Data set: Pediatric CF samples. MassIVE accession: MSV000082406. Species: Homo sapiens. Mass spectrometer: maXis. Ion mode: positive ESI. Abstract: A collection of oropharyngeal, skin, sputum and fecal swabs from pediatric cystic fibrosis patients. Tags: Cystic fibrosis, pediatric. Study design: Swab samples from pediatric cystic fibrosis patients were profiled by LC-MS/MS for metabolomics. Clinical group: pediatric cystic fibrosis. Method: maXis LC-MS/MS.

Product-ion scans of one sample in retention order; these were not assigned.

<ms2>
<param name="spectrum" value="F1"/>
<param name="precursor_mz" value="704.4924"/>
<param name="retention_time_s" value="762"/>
<mz_values>365.1351 366.1367 307.2593 117.0862 291.2191 166.1256 389.2618 115.0693 621.4046 561.3583</mz_values>
<intensity_values>100 9 9 8 7 5 5 4 4 4</intensity_values>
</ms2>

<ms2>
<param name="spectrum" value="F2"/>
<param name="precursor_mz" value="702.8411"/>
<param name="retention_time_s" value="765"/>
<mz_values>365.1321 307.2613 233.1725 117.0896 175.1281 186.1171 621.4103 505.3415 447.2884 291.2173</mz_values>
<intensity_values>100 82 64 55 51 37 37 36 34 28</intensity_values>
</ms2>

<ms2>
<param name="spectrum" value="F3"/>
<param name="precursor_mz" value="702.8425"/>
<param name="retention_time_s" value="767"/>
<mz_values>365.1322 233.1716 307.2595 175.1283 679.4549 621.4194 117.0854 186.1198 505.3352 226.9480</mz_values>
<intensity_values>100 66 59 51 44 38 37 32 30 28</intensity_values>
</ms2>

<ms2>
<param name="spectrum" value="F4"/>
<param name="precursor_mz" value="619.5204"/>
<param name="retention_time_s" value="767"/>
<mz_values>619.5277 311.2905 616.5817 617.5192 312.2958 617.4856 96.0847 214.1638 264.2806 438.7951</mz_values>
<intensity_values>100 68 21 12 12 11 10 9 9 9</intensity_values>
</ms2>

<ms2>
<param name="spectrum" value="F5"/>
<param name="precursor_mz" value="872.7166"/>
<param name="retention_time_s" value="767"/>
<mz_values>309.2776 310.2786 872.7053 807.5852 806.5645 190.1150 679.4466 226.9441 808.6957 101.0913</mz_values>
<intensity_values>100 29 11 10 9 9 8 7 7 7</intensity_values>
</ms2>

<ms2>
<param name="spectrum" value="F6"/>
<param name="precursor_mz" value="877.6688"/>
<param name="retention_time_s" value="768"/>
<mz_values>877.6662 309.2758 117.0885 875.6925 311.2830 310.2778 175.1409 748.4906 115.0714 747.4910</mz_values>
<intensity_values>100 30 20 20 17 16 16 15 14 14</intensity_values>
</ms2>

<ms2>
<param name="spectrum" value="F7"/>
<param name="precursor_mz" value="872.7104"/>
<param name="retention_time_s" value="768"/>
<mz_values>309.2756 872.7078 310.2794 209.1469 869.6496 214.1319 693.6456 796.5522 870.6110 388.0575</mz_values>
<intensity_values>100 20 20 6 6 6 5 5 5 5</intensity_values>
</ms2>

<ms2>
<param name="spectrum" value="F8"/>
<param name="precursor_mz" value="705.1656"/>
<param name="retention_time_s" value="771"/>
<mz_values>365.1331 366.1376 175.1312 233.1706 563.3789 117.0888 467.2964 621.4133 157.1184 226.9505</mz_values>
<intensity_values>100 16 16 15 13 12 11 11 11 10</intensity_values>
</ms2>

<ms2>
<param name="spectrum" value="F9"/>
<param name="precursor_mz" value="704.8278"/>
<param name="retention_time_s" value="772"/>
<mz_values>365.1339 233.1724 447.2888 621.4183 175.1302 505.3318 117.0854 679.4575 291.2104 389.2482</mz_values>
<intensity_values>100 23 23 21 21 18 17 17 14 14</intensity_values>
</ms2>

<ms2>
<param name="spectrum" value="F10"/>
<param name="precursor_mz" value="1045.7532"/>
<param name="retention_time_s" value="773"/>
<mz_values>1045.7488 1043.7786 1042.7808 1043.2986 115.0701 465.3372 233.1717 175.1286 853.6063 157.1184</mz_values>
<intensity_values>100 49 30 29 24 21 20 20 19 18</intensity_values>
</ms2>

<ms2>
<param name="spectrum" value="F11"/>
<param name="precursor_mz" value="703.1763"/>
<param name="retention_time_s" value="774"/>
<mz_values>365.1353 233.1725 447.2918 157.1195 175.1304 679.4617 621.4180 117.0869 291.2138 505.3341</mz_values>
<intensity_values>100 98 67 59 58 54 54 50 44 42</intensity_values>
</ms2>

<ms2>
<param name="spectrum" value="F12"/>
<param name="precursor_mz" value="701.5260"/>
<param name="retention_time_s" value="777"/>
<mz_values>175.1293 117.0875 233.1730 505.3339 447.2925 157.1187 389.2524 679.4542 244.1635 438.2828</mz_values>
<intensity_values>100 93 91 53 48 43 38 33 30 29</intensity_values>
</ms2>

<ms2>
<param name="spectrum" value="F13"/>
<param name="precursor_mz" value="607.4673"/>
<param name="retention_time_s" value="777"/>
<mz_values>327.2263 325.2080 255.2296 607.4684 256.2317 326.2060 265.2475 261.1113 151.1075 90.9744</mz_values>
<intensity_values>100 93 62 61 19 12 10 9 9 9</intensity_values>
</ms2>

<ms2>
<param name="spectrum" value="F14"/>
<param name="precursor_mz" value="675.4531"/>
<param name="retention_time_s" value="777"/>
<mz_values>365.1348 337.1027 607.4700 608.4708 327.2237 361.2303 325.2127 609.4605 366.1346 366.1598</mz_values>
<intensity_values>100 62 20 12 8 7 6 4 4 4</intensity_values>
</ms2>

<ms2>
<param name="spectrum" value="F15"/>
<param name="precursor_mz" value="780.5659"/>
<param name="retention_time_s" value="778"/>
<mz_values>175.1289 117.0868 233.1685 157.1197 115.0718 737.4940 563.3772 679.4573 505.3359 407.3096</mz_values>
<intensity_values>100 65 62 54 40 40 35 31 22 21</intensity_values>
</ms2>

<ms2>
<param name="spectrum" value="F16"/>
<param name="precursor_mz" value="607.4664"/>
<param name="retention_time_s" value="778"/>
<mz_values>325.2097 327.2245 365.1327 255.2282 337.1100 326.2106 226.9490 311.2957 329.2290 605.5214</mz_values>
<intensity_values>100 92 29 28 17 15 12 11 11 10</intensity_values>
</ms2>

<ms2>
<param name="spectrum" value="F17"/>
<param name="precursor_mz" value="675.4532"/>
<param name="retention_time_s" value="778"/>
<mz_values>365.1336 337.1025 607.4645 327.2275 608.4648 325.2072 361.2354 338.1098 363.2615</mz_values>
<intensity_values>100 33 26 14 12 11 6 3 3</intensity_values>
</ms2>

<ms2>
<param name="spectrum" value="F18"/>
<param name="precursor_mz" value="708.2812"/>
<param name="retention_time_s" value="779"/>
<mz_values>365.1339 706.1467 706.4816 366.1344 447.2872 409.7629 621.4159 505.3341 409.2621 467.3081</mz_values>
<intensity_values>100 54 52 30 10 9 8 8 8 7</intensity_values>
</ms2>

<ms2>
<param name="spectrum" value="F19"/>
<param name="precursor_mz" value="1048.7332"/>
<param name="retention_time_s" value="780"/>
<mz_values>1045.7524 1048.7291 1046.2487 1046.7537 1045.2552 505.3391 117.0863 157.1178 273.1882 621.4163</mz_values>
<intensity_values>100 86 64 37 32 16 16 15 14 14</intensity_values>
</ms2>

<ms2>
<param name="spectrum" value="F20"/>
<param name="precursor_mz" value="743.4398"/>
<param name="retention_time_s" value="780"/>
<mz_values>607.4654 608.4646 325.2077 327.2306 147.1143 326.2156 226.9689 184.0661 352.2328 739.5825</mz_values>
<intensity_values>100 65 49 21 18 17 15 14 11 11</intensity_values>
</ms2>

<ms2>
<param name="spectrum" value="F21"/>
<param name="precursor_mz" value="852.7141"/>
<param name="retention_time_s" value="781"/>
<mz_values>283.2605 852.7122 850.6971 849.6915 284.2654 565.4244 176.1389 177.1180 781.5514 567.4095</mz_values>
<intensity_values>100 50 34 30 26 12 8 8 7 7</intensity_values>
</ms2>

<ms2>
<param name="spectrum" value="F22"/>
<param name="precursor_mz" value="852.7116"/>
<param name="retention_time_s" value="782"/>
<mz_values>283.2605 849.6900 284.2620 852.7096 850.7100 850.6749 175.1269 117.0884 850.5790 737.4928</mz_values>
<intensity_values>100 28 27 22 17 16 13 10 7 7</intensity_values>
</ms2>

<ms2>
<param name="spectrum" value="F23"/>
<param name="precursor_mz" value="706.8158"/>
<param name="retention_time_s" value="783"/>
<mz_values>365.1334 706.8182 505.3338 447.2921 366.1373 438.2854 409.2640 389.2510 679.4594 496.3250</mz_values>
<intensity_values>100 33 23 22 21 20 19 19 18 17</intensity_values>
</ms2>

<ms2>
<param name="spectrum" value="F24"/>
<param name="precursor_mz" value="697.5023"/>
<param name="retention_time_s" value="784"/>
<mz_values>117.0856 175.1309 233.1708 157.1204 291.2112 447.2906 389.2543 505.3288 448.2910 349.2552</mz_values>
<intensity_values>100 85 79 34 30 30 29 28 26 24</intensity_values>
</ms2>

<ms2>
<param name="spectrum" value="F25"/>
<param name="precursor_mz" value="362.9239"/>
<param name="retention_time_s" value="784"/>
<mz_values>105.0292 163.0714 106.0334 164.0736 90.9687 164.0936 153.0591 215.0997 159.9622 181.0514</mz_values>
<intensity_values>100 35 11 8 7 5 5 5 4 4</intensity_values>
</ms2>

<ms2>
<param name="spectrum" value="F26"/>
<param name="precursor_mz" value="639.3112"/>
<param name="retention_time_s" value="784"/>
<mz_values>325.1971 337.0993 637.5186 335.3395 243.2161 121.0957 607.4717 338.1086 295.1458 349.2749</mz_values>
<intensity_values>100 92 15 11 8 7 7 7 7 7</intensity_values>
</ms2>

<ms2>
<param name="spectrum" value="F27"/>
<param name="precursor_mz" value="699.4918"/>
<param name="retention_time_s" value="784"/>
<mz_values>233.1715 175.1297 117.0877 447.2902 157.1196 505.3356 679.4603 291.2148 563.3719 621.4199</mz_values>
<intensity_values>100 78 67 45 40 39 39 38 36 29</intensity_values>
</ms2>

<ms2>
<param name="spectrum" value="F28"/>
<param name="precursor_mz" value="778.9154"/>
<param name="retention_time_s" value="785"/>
<mz_values>175.1295 233.1698 679.4567 157.1178 447.2910 273.1833 563.3730 737.5098 621.4207 291.2146</mz_values>
<intensity_values>100 90 59 54 53 51 42 40 39 38</intensity_values>
</ms2>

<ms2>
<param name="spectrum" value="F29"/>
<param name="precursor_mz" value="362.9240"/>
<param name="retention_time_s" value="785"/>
<mz_values>105.0289 163.0712 106.0325 164.0731 321.1672</mz_values>
<intensity_values>100 22 12 8 4</intensity_values>
</ms2>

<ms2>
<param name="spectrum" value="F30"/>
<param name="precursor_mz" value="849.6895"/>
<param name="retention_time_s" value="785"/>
<mz_values>283.2599 849.6932 565.4135 780.5549 847.6654 117.0848 781.5408 184.0712 284.2645 145.0976</mz_values>
<intensity_values>100 36 19 16 15 14 12 10 10 9</intensity_values>
</ms2>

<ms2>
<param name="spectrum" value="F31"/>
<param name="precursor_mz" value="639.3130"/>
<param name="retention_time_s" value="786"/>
<mz_values>325.1939 337.1014 326.2043 338.1046 365.1382 262.2548 227.1268 636.5267 216.9250 121.0956</mz_values>
<intensity_values>100 54 15 13 9 9 9 8 7 6</intensity_values>
</ms2>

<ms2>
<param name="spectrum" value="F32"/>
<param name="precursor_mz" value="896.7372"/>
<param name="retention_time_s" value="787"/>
<mz_values>896.7384 283.2604 175.1304 215.1407 115.0736 893.6641 893.7176 193.1541 284.2659 331.2208</mz_values>
<intensity_values>100 28 12 12 11 11 10 9 9 8</intensity_values>
</ms2>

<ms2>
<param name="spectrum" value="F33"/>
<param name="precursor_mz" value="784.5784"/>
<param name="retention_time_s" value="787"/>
<mz_values>184.0702 679.4639 445.2325 505.3286 496.3299 467.3088 737.4902 525.3532 447.2929 525.8521</mz_values>
<intensity_values>100 16 16 14 13 12 12 12 11 10</intensity_values>
</ms2>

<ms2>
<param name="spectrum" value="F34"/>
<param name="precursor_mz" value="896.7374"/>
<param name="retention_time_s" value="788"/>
<mz_values>896.7396 283.2607 233.1705 175.1313 893.7028 221.1394 556.8589 585.4861 337.1026 117.0852</mz_values>
<intensity_values>100 28 15 14 9 8 8 8 8 7</intensity_values>
</ms2>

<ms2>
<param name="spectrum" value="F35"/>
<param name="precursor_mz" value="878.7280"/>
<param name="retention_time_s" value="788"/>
<mz_values>309.2756 175.1281 807.5665 310.2807 226.9493 311.2885 748.5042 876.6967 525.8588 806.5781</mz_values>
<intensity_values>100 21 19 17 17 15 15 14 12 12</intensity_values>
</ms2>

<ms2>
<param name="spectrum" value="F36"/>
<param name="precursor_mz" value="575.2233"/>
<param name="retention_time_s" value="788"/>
<mz_values>337.1053 261.1058 365.1320 338.1013 366.1340 262.1100 190.0136 365.1871 184.8863 337.2432</mz_values>
<intensity_values>100 67 55 16 12 12 5 4 4 3</intensity_values>
</ms2>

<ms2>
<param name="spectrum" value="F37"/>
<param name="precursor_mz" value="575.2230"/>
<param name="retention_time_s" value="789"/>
<mz_values>337.1039 261.1068 365.1328 338.1035 226.9502 266.1518 366.1396 300.8872 337.0631 162.9771</mz_values>
<intensity_values>100 48 34 15 6 5 5 4 3 3</intensity_values>
</ms2>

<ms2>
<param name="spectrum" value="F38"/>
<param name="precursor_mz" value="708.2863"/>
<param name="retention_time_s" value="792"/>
<mz_values>365.1344 706.4780 706.1475 366.1337 467.3015 679.4564 447.2902 505.3295 438.2915 389.2460</mz_values>
<intensity_values>100 42 41 22 6 6 5 5 5 5</intensity_values>
</ms2>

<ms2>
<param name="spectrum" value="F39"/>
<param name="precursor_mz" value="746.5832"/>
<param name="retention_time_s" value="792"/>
<mz_values>184.0701 605.5480 603.5340 606.5496 309.2773 744.5893 185.0775 283.2590 311.2856 177.1086</mz_values>
<intensity_values>100 21 11 9 7 7 6 5 5 5</intensity_values>
</ms2>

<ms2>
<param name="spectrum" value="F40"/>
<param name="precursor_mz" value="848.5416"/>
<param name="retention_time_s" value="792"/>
<mz_values>780.5522 309.2728 184.0673 86.0919 722.4890 307.2568 311.2941 781.5476 310.2869 342.2459</mz_values>
<intensity_values>100 50 49 27 22 18 17 17 15 14</intensity_values>
</ms2>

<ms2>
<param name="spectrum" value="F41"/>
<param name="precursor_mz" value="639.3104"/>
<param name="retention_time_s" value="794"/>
<mz_values>325.1967 337.1047 326.2030 338.1053 309.2786 258.8169 269.1335 339.1071 115.0730 182.9883</mz_values>
<intensity_values>100 70 15 10 10 9 9 7 7 6</intensity_values>
</ms2>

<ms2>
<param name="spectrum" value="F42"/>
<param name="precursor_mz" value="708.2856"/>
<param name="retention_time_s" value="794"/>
<mz_values>365.1361 706.4858 706.1451 366.1387 447.2866 309.2828 389.2484 505.3366 367.1385 525.3326</mz_values>
<intensity_values>100 57 44 17 9 9 9 9 7 7</intensity_values>
</ms2>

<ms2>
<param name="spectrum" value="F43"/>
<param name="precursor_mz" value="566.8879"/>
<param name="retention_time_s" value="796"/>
<mz_values>226.9473 158.9616 337.0988 90.9695 437.2327 251.1252 338.1034 166.0814 227.9521 160.9627</mz_values>
<intensity_values>100 77 30 26 17 13 12 10 9 9</intensity_values>
</ms2>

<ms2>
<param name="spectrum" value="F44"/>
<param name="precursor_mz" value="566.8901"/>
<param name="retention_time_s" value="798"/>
<mz_values>226.9502 158.9610 337.1014 177.1096 133.0817 89.0545 362.9209 365.1337 339.1098 527.2936</mz_values>
<intensity_values>100 48 19 13 9 8 8 8 8 7</intensity_values>
</ms2>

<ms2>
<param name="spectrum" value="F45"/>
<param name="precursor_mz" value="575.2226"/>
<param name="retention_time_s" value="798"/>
<mz_values>337.1023 261.1088 365.1340 338.1056 366.1384 177.1081 232.9063 367.1330 234.0840 263.1280</mz_values>
<intensity_values>100 35 33 23 10 6 6 4 4 4</intensity_values>
</ms2>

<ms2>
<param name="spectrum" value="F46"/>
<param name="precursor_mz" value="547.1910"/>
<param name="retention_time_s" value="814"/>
<mz_values>337.1023 338.1071 233.0749 399.0735 417.0870 371.0911</mz_values>
<intensity_values>100 21 18 7 5 3</intensity_values>
</ms2>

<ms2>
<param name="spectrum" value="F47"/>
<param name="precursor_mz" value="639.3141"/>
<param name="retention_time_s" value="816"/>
<mz_values>325.1956 337.0996 326.2050 338.1021 427.1042 125.0210 469.8026 637.5409 327.1977 402.9373</mz_values>
<intensity_values>100 46 16 9 7 6 6 5 5 4</intensity_values>
</ms2>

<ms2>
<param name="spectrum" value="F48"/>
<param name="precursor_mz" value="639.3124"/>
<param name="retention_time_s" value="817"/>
<mz_values>325.1979 337.1000 326.2028 580.5746 324.1468 326.1395 324.6759 413.8813 513.2581 182.9717</mz_values>
<intensity_values>100 74 13 5 5 5 5 5 5 5</intensity_values>
</ms2>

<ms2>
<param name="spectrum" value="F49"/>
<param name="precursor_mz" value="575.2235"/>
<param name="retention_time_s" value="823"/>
<mz_values>337.1012 365.1324 261.1068 338.1081 366.1388 247.8304 524.6440 449.7765 163.0657 149.0579</mz_values>
<intensity_values>100 60 48 22 16 5 5 4 3 3</intensity_values>
</ms2>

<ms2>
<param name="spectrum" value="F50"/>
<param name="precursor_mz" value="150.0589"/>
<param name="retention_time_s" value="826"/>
<mz_values>105.0289 135.0976 134.0954 77.0336 97.9860 120.0777 84.9542 90.8964 105.0550 106.0530</mz_values>
<intensity_values>100 12 10 6 5 5 5 5 4 4</intensity_values>
</ms2>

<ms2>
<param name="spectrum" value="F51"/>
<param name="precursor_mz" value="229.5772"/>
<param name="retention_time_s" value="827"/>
<mz_values>105.0288 149.0578 160.9942 106.0338 113.9609 215.0945 169.9247 173.0598 133.9697 151.0611</mz_values>
<intensity_values>100 59 17 13 9 8 7 7 7 7</intensity_values>
</ms2>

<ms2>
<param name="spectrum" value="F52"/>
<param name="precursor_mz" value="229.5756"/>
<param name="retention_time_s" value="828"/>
<mz_values>105.0289 149.0537 197.0070 124.0791 215.0208 131.9720 113.9661 179.0012 106.0347 212.9963</mz_values>
<intensity_values>100 52 22 17 14 14 12 11 10 10</intensity_values>
</ms2>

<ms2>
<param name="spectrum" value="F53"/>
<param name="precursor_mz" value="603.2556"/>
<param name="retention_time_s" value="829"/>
<mz_values>365.1318 261.1051 366.1350 576.8946 262.1092 311.0709 508.8830 149.0589 105.0290 546.7148</mz_values>
<intensity_values>100 28 28 11 10 7 7 7 7 6</intensity_values>
</ms2>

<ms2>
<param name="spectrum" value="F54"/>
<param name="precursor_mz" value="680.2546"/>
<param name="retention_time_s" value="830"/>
<mz_values>365.1342 337.1029 366.1363 338.1063</mz_values>
<intensity_values>100 51 21 13</intensity_values>
</ms2>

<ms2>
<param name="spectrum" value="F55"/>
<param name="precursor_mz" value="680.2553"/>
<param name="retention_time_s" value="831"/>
<mz_values>365.1351 337.1024 366.1398 338.1046</mz_values>
<intensity_values>100 51 17 8</intensity_values>
</ms2>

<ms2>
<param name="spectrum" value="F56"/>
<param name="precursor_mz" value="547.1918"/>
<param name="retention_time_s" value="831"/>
<mz_values>337.1025 338.1036 233.0741 234.0859</mz_values>
<intensity_values>100 21 17 4</intensity_values>
</ms2>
